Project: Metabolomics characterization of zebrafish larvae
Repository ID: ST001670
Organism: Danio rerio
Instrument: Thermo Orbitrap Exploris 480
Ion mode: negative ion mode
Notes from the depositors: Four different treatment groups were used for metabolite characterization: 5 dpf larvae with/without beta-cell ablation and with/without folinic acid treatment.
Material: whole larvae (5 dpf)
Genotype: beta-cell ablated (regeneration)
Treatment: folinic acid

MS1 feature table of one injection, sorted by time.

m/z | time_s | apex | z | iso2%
244.985 | 131 | 5.8e4 | - | -
129.056 | 131 | 5.6e4 | - | -
322.169 | 132 | 5.3e5 | 1 | -
299.259 | 132 | 4.5e5 | 1 | -
220.147 | 132 | 2.8e5 | - | -
246.081 | 132 | 2.1e5 | - | -
587.359 | 132 | 1.6e5 | - | -
393.101 | 132 | 9.4e4 | - | -
153.975 | 132 | 9.2e4 | - | -
215.129 | 132 | 8.6e4 | - | -
341.270 | 132 | 8.1e4 | - | -
83.025 | 132 | 7.8e4 | - | -
201.113 | 132 | 7.0e4 | - | -
73.295 | 132 | 5.3e4 | - | -
229.966 | 132 | 5.1e4 | - | -
267.233 | 132 | 5.8e5 | 1 | -
577.374 | 132 | 5.6e5 | 1 | -
227.997 | 132 | 5.5e5 | - | -
313.181 | 132 | 4.9e5 | 1 | -
445.281 | 132 | 3.9e5 | 1 | -
431.265 | 132 | 3.9e5 | 1 | -
305.249 | 132 | 3.8e5 | 1 | -
607.412 | 132 | 2.9e5 | - | -
351.221 | 132 | 2.7e5 | - | -
249.186 | 132 | 2.4e5 | - | -
767.487 | 132 | 2.2e5 | 1 | -
389.091 | 132 | 2.1e5 | - | -
389.068 | 132 | 2.1e5 | - | -
793.502 | 132 | 2.0e5 | 1 | -
267.197 | 132 | 1.9e5 | - | -
267.160 | 132 | 1.8e5 | - | -
365.270 | 132 | 1.6e5 | - | -
117.929 | 132 | 1.5e5 | - | -
193.123 | 132 | 1.3e5 | - | -
307.954 | 132 | 1.3e5 | - | -
194.906 | 132 | 1.1e5 | - | -
331.150 | 132 | 1.1e5 | - | -
355.264 | 132 | 1.0e5 | - | -
325.239 | 132 | 9.1e4 | - | -
443.265 | 132 | 8.0e4 | - | -
323.221 | 132 | 7.9e4 | - | -
778.514 | 132 | 7.4e4 | - | -
641.382 | 132 | 6.0e4 | - | -
197.155 | 132 | 6.0e4 | - | -
136.892 | 133 | 5.0e5 | - | -
260.060 | 133 | 4.5e5 | - | -
164.074 | 133 | 3.9e5 | - | -
227.129 | 133 | 3.3e5 | - | -
207.139 | 133 | 2.3e5 | - | -
185.155 | 133 | 2.2e5 | - | -
281.176 | 133 | 2.1e5 | - | -
153.982 | 133 | 1.6e5 | - | -
100.934 | 133 | 1.6e5 | - | -
194.046 | 133 | 1.5e5 | - | -
135.895 | 133 | 1.5e5 | - | -
257.176 | 133 | 1.4e5 | - | -
246.008 | 133 | 1.2e5 | - | -
309.207 | 133 | 1.1e5 | - | -
370.132 | 133 | 1.1e5 | - | -
389.161 | 133 | 1.1e5 | - | -
297.207 | 133 | 1.0e5 | - | -
485.069 | 133 | 9.5e4 | - | -
353.161 | 133 | 9.1e4 | - | -
337.238 | 133 | 8.8e4 | - | -
519.203 | 133 | 8.7e4 | - | -
112.052 | 133 | 7.7e4 | - | -
484.238 | 133 | 7.6e4 | - | -
147.019 | 133 | 7.4e4 | - | -
394.226 | 133 | 6.4e4 | - | -
160.038 | 133 | 6.1e4 | - | -
341.234 | 133 | 6.0e4 | - | -
174.947 | 133 | 5.4e4 | - | -
264.091 | 134 | 1.8e5 | - | -
301.238 | 134 | 1.8e5 | - | -
244.138 | 134 | 1.5e5 | - | -
154.471 | 134 | 1.3e5 | - | -
209.097 | 134 | 1.3e5 | - | -
144.923 | 134 | 1.2e5 | - | -
253.181 | 134 | 1.2e5 | - | -
321.063 | 134 | 1.2e5 | - | -
429.249 | 134 | 1.1e5 | - | -
366.156 | 134 | 1.1e5 | - | -
285.244 | 134 | 9.5e4 | - | -
285.126 | 134 | 9.3e4 | - | -
383.281 | 134 | 8.6e4 | - | -
288.055 | 134 | 6.5e4 | - | -
325.202 | 134 | 6.1e5 | 1 | -
545.279 | 134 | 4.0e5 | - | -
388.156 | 134 | 2.4e5 | - | -
215.165 | 134 | 1.5e5 | - | -
164.035 | 134 | 1.0e5 | - | -
281.240 | 134 | 8.3e4 | - | -
356.171 | 135 | 4.5e5 | - | -
315.197 | 135 | 4.5e5 | 1 | -
323.187 | 135 | 4.3e5 | - | -
225.150 | 135 | 3.3e5 | - | -
256.065 | 135 | 3.3e5 | - | -
630.485 | 135 | 2.7e5 | 1 | -
371.066 | 135 | 2.6e5 | 1 | -
366.192 | 135 | 2.5e5 | - | -
